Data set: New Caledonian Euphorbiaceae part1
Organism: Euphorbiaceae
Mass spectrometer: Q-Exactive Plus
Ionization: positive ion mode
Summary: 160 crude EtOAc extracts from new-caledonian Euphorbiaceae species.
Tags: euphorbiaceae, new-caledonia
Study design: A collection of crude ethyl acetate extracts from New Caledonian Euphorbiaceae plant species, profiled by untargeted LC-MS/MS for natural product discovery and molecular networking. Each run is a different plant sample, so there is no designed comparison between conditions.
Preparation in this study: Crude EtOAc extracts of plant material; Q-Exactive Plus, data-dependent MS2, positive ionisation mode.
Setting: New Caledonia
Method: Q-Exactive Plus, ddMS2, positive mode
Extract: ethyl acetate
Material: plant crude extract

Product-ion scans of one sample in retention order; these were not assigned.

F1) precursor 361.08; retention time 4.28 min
300.058 8
314.037 16
329.061 54
330.032 19
330.065 14
331.034 6
344.050 13
345.056 100
346.058 31
361.082 24

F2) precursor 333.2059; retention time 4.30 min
95.086 67
107.086 41
109.101 43
111.044 100
121.101 72
135.117 37
147.117 38
149.133 44
241.194 35
287.201 62

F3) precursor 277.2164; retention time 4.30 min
67.055 35
79.055 51
81.070 57
93.070 100
95.086 49
107.086 72
121.101 75
135.117 72
137.060 35
149.132 44

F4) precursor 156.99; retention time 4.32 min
74.938 29
78.997 8
92.948 11
97.008 23
106.992 50
113.964 4
115.964 100
125.003 81
126.955 5
133.975 23

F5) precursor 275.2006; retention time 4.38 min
91.055 34
95.086 23
105.070 65
119.086 68
133.101 62
145.101 23
147.117 98
159.117 34
161.132 24
275.200 100

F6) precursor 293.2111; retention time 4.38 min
69.034 73
81.070 85
93.070 90
95.086 88
105.070 75
107.086 95
119.086 82
133.101 70
219.174 100
275.200 98

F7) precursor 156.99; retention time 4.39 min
74.938 30
78.997 8
92.948 10
97.008 24
106.992 50
110.071 5
115.964 100
125.002 77
126.955 5
133.974 24

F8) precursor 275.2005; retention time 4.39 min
81.070 31
91.054 39
93.070 32
105.070 69
119.086 68
133.101 69
147.117 100
159.117 33
235.169 75
275.200 84

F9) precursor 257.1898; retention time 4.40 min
121.101 34
145.101 67
157.101 31
159.117 49
173.132 27
183.117 26
185.132 100
199.148 27
239.179 29
257.190 71

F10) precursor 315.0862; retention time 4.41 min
299.055 2
300.062 100
301.065 12
315.086 66

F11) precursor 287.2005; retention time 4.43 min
81.070 34
93.070 80
95.086 74
107.086 93
109.101 54
121.101 100
135.117 62
139.075 87
153.091 81
205.122 38

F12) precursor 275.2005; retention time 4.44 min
81.070 33
91.054 39
95.086 29
105.070 67
107.086 30
119.086 63
133.101 73
147.117 85
159.117 40
275.200 100

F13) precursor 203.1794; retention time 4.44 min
81.070 42
95.086 46
105.070 49
107.086 25
109.101 42
119.086 47
133.101 62
147.117 100
161.132 38
203.179 98

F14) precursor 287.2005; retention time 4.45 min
81.070 38
93.070 82
95.086 73
107.086 98
109.101 62
121.101 100
135.117 65
139.075 76
153.091 71
205.122 36

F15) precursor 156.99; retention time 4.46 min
74.938 30
78.997 7
92.948 11
97.008 20
106.992 45
113.964 4
115.964 100
125.003 69
126.955 4
133.975 23

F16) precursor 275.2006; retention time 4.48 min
91.055 45
93.070 34
95.086 34
105.070 84
119.086 85
133.101 80
147.117 96
159.117 40
161.132 34
275.200 100

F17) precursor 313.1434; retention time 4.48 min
210.120 8
229.086 100
230.089 11
235.112 8
249.127 9
253.122 36
255.101 16
267.137 10
277.123 8
295.133 15

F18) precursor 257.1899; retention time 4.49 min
57.034 26
95.086 17
131.086 23
145.101 64
157.101 24
159.117 48
173.132 20
185.132 100
239.179 24
257.190 52

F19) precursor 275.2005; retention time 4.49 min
81.070 23
91.055 36
105.070 59
119.086 67
133.101 63
145.101 26
147.117 84
159.117 30
161.132 29
275.200 100

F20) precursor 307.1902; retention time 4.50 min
57.034 22
67.055 13
81.070 15
83.050 75
91.055 11
93.070 11
95.086 12
111.044 100
119.085 11
133.101 11

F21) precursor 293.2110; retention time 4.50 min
81.070 71
93.070 100
105.070 78
107.086 81
119.086 75
121.101 64
133.101 64
151.112 76
219.174 98
275.200 78

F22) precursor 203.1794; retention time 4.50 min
81.070 33
95.086 53
105.070 50
107.086 25
109.101 43
119.086 42
133.101 49
147.117 88
161.132 30
203.179 100

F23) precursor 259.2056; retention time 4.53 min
119.086 49
131.086 50
133.101 59
145.101 63
147.117 52
159.117 100
173.133 97
185.133 46
187.148 53
259.206 69

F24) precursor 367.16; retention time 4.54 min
237.058 16
255.068 22
275.073 12
277.088 22
279.104 100
280.108 13
297.115 14
329.119 16
331.134 11
349.146 34

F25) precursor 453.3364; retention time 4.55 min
95.086 74
107.086 70
109.102 52
119.086 70
121.101 65
133.101 56
145.101 51
187.148 61
189.164 82
201.164 100

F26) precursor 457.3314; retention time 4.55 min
69.070 10
81.070 71
95.086 89
109.101 39
123.117 47
135.117 9
137.132 100
138.136 9
213.127 9
215.144 10

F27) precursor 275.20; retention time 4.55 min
81.070 31
91.055 28
95.086 29
105.070 59
119.086 64
133.101 64
147.117 69
159.117 40
229.195 100
275.200 88

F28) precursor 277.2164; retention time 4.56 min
67.055 39
79.055 45
81.070 60
93.070 100
95.086 51
107.086 71
121.101 79
135.117 79
149.132 39
277.217 32

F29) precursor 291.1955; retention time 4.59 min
81.070 15
95.086 7
109.065 6
111.044 11
135.080 5
137.060 100
138.063 7
147.117 5
161.096 5
175.111 5

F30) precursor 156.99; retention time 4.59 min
74.938 30
78.998 7
92.948 11
97.008 20
106.992 46
110.072 4
115.964 100
125.003 71
126.955 4
133.975 23

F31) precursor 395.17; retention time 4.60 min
96.081 3
98.097 100
99.100 4
182.153 16
195.099 3
311.117 58
312.121 5

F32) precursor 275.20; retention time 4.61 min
81.070 35
91.055 45
93.070 30
95.086 30
105.070 85
119.086 85
133.101 100
145.101 31
147.117 89
275.200 99

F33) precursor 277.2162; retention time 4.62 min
67.055 52
79.055 51
81.070 62
93.070 100
95.086 58
107.086 73
121.101 70
135.117 61
149.132 38
277.216 47

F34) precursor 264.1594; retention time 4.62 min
57.071 17
93.034 4
95.049 21
111.044 12
123.044 96
124.048 6
149.023 25
166.050 100
167.053 7
264.159 14

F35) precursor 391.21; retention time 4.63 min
57.071 10
71.086 13
81.070 13
93.070 4
95.086 5
105.070 4
107.086 8
121.101 4
149.023 100
263.129 6

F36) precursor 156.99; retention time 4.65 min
74.938 29
78.997 6
92.948 11
97.008 18
106.992 39
110.071 3
115.964 100
125.002 59
126.955 3
133.974 23

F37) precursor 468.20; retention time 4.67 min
105.034 100
106.037 10
224.107 47
225.110 16
264.138 6
274.083 10
385.191 9
407.173 39
408.176 29
468.197 29

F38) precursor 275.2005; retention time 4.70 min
93.070 69
95.086 83
99.081 73
107.086 100
119.086 78
121.101 81
133.101 94
145.101 69
147.117 83
173.132 94

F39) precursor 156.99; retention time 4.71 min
74.938 31
78.997 7
92.948 11
97.008 18
106.992 42
110.072 3
113.964 3
115.964 100
125.003 62
133.975 23

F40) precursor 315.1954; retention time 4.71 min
81.070 31
93.070 75
95.086 61
107.086 100
109.101 40
121.101 92
135.117 43
139.075 61
153.091 26
205.122 40

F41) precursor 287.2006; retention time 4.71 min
81.070 32
93.070 73
95.086 71
107.086 75
109.101 47
121.101 100
135.117 51
139.075 72
153.091 51
205.122 33

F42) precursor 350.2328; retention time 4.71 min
95.086 23
109.101 23
121.101 50
135.117 22
139.075 53
153.091 31
191.106 28
205.122 66
217.122 34
287.200 100

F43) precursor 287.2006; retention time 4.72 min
81.070 38
93.070 82
95.086 69
107.086 78
109.101 44
121.101 100
135.117 54
139.075 69
153.091 47
205.122 30

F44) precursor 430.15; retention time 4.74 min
229.052 44
231.067 100
233.083 41
236.070 34
245.047 43
247.062 37
249.078 65
259.074 69
303.089 43
323.115 57

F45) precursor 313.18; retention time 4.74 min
105.070 8
169.101 8
177.055 18
183.117 9
239.179 16
267.174 100
268.178 14
269.190 20
285.185 22
295.169 12

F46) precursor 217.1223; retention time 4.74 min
91.055 27
105.070 24
107.086 29
117.070 38
119.086 96
129.070 24
131.086 100
143.086 64
145.101 32
171.117 74

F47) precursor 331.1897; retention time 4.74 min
95.086 22
105.070 32
225.165 21
229.123 19
239.179 26
267.174 97
285.185 100
295.169 24
313.179 25
331.186 24

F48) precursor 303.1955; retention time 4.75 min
81.070 100
93.070 62
95.086 57
105.070 69
107.086 53
109.101 54
121.101 88
133.101 53
147.117 60
149.133 84

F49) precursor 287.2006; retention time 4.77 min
81.070 30
93.070 79
95.086 66
107.086 72
109.101 48
121.101 100
135.117 45
139.075 73
153.091 45
205.122 37

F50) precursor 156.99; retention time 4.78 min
74.938 30
78.997 6
92.948 10
97.008 16
106.992 33
110.072 3
113.964 3
115.964 100
125.003 52
133.975 22

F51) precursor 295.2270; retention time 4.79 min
71.050 47
81.070 49
95.086 59
105.070 33
107.086 99
121.101 41
127.112 100
133.101 40
173.132 54
191.143 36

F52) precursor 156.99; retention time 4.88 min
74.938 30
78.997 5
92.948 10
97.008 13
106.992 32
110.071 3
113.964 3
115.964 100
125.003 49
133.975 23

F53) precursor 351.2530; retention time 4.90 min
81.070 51
93.070 73
105.070 51
107.086 59
119.086 59
121.101 56
133.101 86
135.117 69
147.117 69
259.205 100

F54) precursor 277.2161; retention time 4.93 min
67.055 52
79.055 48
81.070 57
93.070 100
95.086 53
107.086 75
109.101 38
121.101 56
135.116 69
277.216 50

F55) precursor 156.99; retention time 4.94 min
72.938 2
74.938 30
78.997 5
92.948 10
97.008 13
106.992 31
113.964 2
115.964 100
125.002 46
133.974 23

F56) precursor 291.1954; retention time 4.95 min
71.086 100
93.070 22
95.086 28
99.081 67
107.086 27
119.085 21
151.112 28
175.112 22
193.123 30
291.196 33

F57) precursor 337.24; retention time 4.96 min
67.055 72
81.070 73
93.070 100
95.086 58
107.086 75
114.876 53
121.102 50
243.107 86
262.979 44

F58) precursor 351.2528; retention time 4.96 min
81.070 61
93.070 80
107.086 56
119.086 82
121.101 60
133.101 96
135.117 69
147.117 96
161.132 70
259.205 100

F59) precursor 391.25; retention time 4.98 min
57.071 10
71.086 13
149.023 100
150.027 5
391.245 11

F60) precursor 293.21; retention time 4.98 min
67.055 21
69.070 17
81.070 26
93.070 18
95.050 15
95.086 32
107.086 27
109.065 21
109.101 20
151.111 100

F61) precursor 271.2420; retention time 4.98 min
81.070 25
95.086 35
109.101 33
121.101 28
135.117 22
161.133 25
175.148 30
201.163 24
215.179 30
271.242 100

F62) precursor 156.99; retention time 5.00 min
74.938 29
78.997 5
92.948 10
97.008 15
106.992 31
110.071 3
113.964 2
115.964 100
125.002 46
133.974 24

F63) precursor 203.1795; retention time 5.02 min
81.070 34
95.086 47
105.070 46
109.101 39
119.086 48
121.101 28
133.101 50
147.117 80
161.132 31
203.179 100

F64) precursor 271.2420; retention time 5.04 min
95.086 38
109.101 28
119.085 20
121.101 21
135.117 22
161.132 19
175.148 23
201.164 19
215.179 23
271.242 100

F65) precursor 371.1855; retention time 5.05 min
63.974 8
151.075 10
160.052 13
175.075 100
176.078 10
268.263 59
281.116 7
311.127 21
313.143 26
340.166 9

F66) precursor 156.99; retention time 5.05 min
74.938 30
78.997 5
92.948 11
97.008 14
106.992 28
110.071 3
115.964 100
125.003 44
133.975 23

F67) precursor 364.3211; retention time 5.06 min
88.076 8
91.055 100
92.058 4
102.092 5
118.086 5
242.248 13
256.263 53
257.267 6
272.258 35
364.321 29

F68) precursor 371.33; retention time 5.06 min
151.075 3
160.052 3
175.075 27
176.079 3
211.205 3
268.263 100
269.266 13
311.127 6
313.143 6
340.165 3

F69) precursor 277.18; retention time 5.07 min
67.055 18
79.055 23
81.070 33
93.070 41
95.086 20
107.086 33
121.101 33
135.117 29
137.060 100
149.132 17

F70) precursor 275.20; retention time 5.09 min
81.070 31
91.055 48
93.070 28
95.086 41
105.070 71
107.086 35
119.086 71
133.101 100
147.117 69
275.200 88

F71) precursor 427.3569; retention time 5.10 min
81.070 63
95.086 100
107.086 28
109.101 46
119.085 26
121.101 32
123.117 38
135.117 31
137.132 78
149.132 29

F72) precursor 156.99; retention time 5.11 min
74.938 29
78.997 4
92.948 11
97.008 12
106.992 25
110.071 2
115.964 100
125.003 39
133.975 23

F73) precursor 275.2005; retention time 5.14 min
119.086 10
121.101 8
133.101 9
145.101 7
147.117 10
159.117 14
173.132 21
229.195 100
230.198 13
275.200 14

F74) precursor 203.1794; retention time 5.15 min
81.070 22
95.086 45
105.070 25
107.086 24
109.101 36
119.086 28
133.101 27
147.117 63
161.132 21
203.179 100

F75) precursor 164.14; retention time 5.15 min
64.938 2
72.938 16
90.948 9
100.025 3
107.086 3
113.964 65
123.955 2
131.974 17
140.972 2
164.143 100

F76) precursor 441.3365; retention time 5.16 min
69.070 17
81.070 71
95.086 98
109.101 45
121.101 14
123.117 45
135.117 14
137.132 100
149.132 16
215.143 18

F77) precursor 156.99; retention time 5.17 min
63.895 2
74.938 30
78.997 4
92.948 10
97.008 11
106.992 25
110.071 2
115.964 100
125.003 38
133.975 23

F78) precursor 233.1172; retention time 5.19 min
117.070 14
131.086 20
133.101 13
143.085 16
145.101 34
159.117 100
169.101 17
187.112 39
215.107 17
233.117 23

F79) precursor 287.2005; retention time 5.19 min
81.070 29
93.070 70
95.086 66
107.086 81
109.101 47
121.101 100
135.117 59
139.075 81
153.091 66
205.122 42

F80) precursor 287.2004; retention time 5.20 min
81.070 32
93.070 80
95.086 69
107.086 79
109.101 48
121.101 100
135.117 53
139.075 82
153.091 62
205.122 34

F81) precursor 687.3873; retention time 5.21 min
311.198 37
312.202 5
355.188 100
356.191 12

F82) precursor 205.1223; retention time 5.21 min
95.086 46
105.070 30
107.086 20
119.086 29
131.086 23
135.044 21
149.060 19
159.117 100
187.112 53
205.122 48

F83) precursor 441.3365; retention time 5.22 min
69.070 15
81.070 70
85.065 14
95.086 94
109.101 43
121.101 15
123.117 38
137.133 100
149.132 15
215.143 20

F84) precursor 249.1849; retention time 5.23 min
69.070 10
81.070 19
95.086 11
111.044 17
121.101 10
137.060 100
147.117 11
161.096 15
175.112 12
203.179 12

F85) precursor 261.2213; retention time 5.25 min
81.070 79
93.070 100
95.086 66
107.086 89
121.101 91
135.117 73
149.132 66
163.148 54
243.211 53
261.221 64

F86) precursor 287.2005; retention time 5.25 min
81.070 33
93.070 81
95.086 65
107.086 71
109.101 48
121.101 100
135.117 54
139.075 67
153.091 63
205.122 38

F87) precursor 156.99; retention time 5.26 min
72.938 2
74.938 30
78.997 4
92.948 10
97.008 10
106.992 23
110.071 2
115.964 100
125.003 35
133.975 22

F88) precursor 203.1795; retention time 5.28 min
84.960 31
95.086 52
105.070 34
107.086 28
109.101 48
119.086 47
133.101 42
147.117 65
161.132 25
203.179 100

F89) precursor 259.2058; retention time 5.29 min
105.070 49
119.086 42
131.086 38
133.101 61
145.101 43
147.117 40
159.117 100
173.133 72
185.133 42
259.205 43

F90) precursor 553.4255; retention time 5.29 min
67.055 60
81.070 79
95.086 100
109.101 54
119.086 58
133.101 55
145.101 62
157.101 49
171.117 55
185.132 53

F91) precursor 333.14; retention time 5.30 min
131.000 35
140.985 26
167.000 24
169.016 33
174.990 74
185.011 48
189.006 100
199.026 35
203.021 31
315.163 87

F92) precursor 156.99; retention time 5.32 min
74.938 30
78.997 3
92.948 10
97.008 9
106.992 19
110.072 2
115.964 100
125.003 32
133.975 23

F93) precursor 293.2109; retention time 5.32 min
55.055 4
67.055 4
69.071 3
81.070 7
93.070 4
95.049 6
95.086 6
105.070 4
107.086 5
293.211 100

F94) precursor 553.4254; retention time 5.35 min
67.055 54
81.070 76
95.086 100
109.101 55
119.086 56
133.101 55
145.101 63
157.101 55
159.117 56
185.133 56

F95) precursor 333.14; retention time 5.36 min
131.000 29
169.016 35
174.990 73
177.021 26
181.016 23
185.011 49
189.005 100
199.026 30
203.021 36
315.163 53

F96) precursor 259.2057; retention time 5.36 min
105.070 50
119.086 52
131.085 40
133.101 53
145.101 64
147.117 48
159.117 100
173.132 66
185.132 46
259.205 46

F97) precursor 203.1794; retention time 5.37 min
81.070 19
95.086 51
105.070 21
107.086 33
109.101 43
119.086 21
121.101 23
133.101 21
147.117 39
203.179 100

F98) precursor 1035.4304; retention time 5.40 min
105.034 2
117.070 3
238.122 24
260.104 14
292.094 100
293.098 8
529.209 4

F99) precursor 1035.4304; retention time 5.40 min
105.034 3
117.070 4
122.060 2
238.122 26
239.126 6
260.104 13
261.108 3
292.094 100
293.097 23
529.209 3

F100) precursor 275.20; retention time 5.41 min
81.070 31
91.055 49
95.086 25
105.070 75
119.086 63
131.086 25
133.101 100
145.101 26
147.117 69
275.200 88

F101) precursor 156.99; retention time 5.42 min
74.938 31
78.997 4
92.948 10
97.008 9
106.992 20
115.964 100
116.972 2
125.003 32
133.975 23

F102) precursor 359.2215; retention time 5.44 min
81.070 23
95.086 29
105.070 100
107.086 36
119.086 28
121.101 34
131.085 44
145.101 77
159.117 25
239.179 28

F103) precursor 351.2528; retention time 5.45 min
67.055 43
71.086 100
79.055 38
81.070 52
93.070 66
95.086 39
99.081 55
107.086 38
151.111 32
179.143 62

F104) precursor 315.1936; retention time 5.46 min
95.086 4
131.085 5
171.080 6
187.111 100
188.114 6
199.111 11
213.127 7
227.143 7
269.190 5
315.196 20

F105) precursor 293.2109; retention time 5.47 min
67.055 30
81.070 57
93.070 39
95.086 41
105.070 26
107.086 35
119.086 31
121.101 27
133.101 29
219.174 100

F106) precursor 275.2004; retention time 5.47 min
81.070 39
91.055 53
95.086 35
105.070 79
119.086 79
133.101 100
145.101 33
147.117 75
219.174 41
275.200 89

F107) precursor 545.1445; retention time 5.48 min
427.081 26
429.100 23
441.098 16
445.091 29
456.083 19
459.107 100
460.111 27
470.099 23
471.108 43
487.102 58

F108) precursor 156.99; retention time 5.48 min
74.938 31
78.997 2
92.948 10
97.008 7
106.992 17
110.071 2
115.964 100
125.003 27
133.975 24

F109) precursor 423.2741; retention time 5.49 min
67.055 70
79.055 64
81.070 100
93.070 93
95.086 87
97.029 89
107.086 65
109.101 46
121.101 83
133.101 45

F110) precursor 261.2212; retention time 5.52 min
81.070 58
93.070 76
95.086 71
107.086 76
121.101 100
135.117 67
147.117 60
175.148 80
203.179 69
243.211 71

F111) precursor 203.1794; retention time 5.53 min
81.070 25
95.086 70
105.070 31
107.086 33
109.101 54
119.086 45
133.101 38
147.117 77
161.132 32
203.179 100

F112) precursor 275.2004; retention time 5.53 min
67.055 42
81.070 47
91.055 61
93.070 49
105.070 88
119.086 86
133.101 100
147.117 78
149.096 41
275.200 100

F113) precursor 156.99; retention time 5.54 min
74.938 29
78.998 2
92.948 10
97.008 7
106.992 16
115.964 100
125.003 23
133.975 22

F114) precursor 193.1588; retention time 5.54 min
93.070 34
95.049 31
107.086 46
109.065 100
109.101 31
119.086 37
133.101 37
135.117 82
175.148 77
193.159 87

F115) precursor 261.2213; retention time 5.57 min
69.070 57
81.070 82
95.086 77
107.086 69
121.101 87
135.117 73
147.117 87
161.132 67
187.148 57
203.179 100

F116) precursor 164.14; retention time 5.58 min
72.938 15
81.070 2
90.948 7
93.070 2
100.025 2
107.086 3
113.964 60
131.974 17
135.104 2
164.143 100

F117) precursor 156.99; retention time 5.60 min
74.938 31
78.997 2
92.948 10
97.008 7
106.992 14
115.964 100
125.003 22
133.975 24

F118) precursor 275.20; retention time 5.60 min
81.070 43
91.054 48
93.070 39
105.070 87
107.086 50
119.086 90
133.101 100
147.117 71
149.096 43
275.200 98
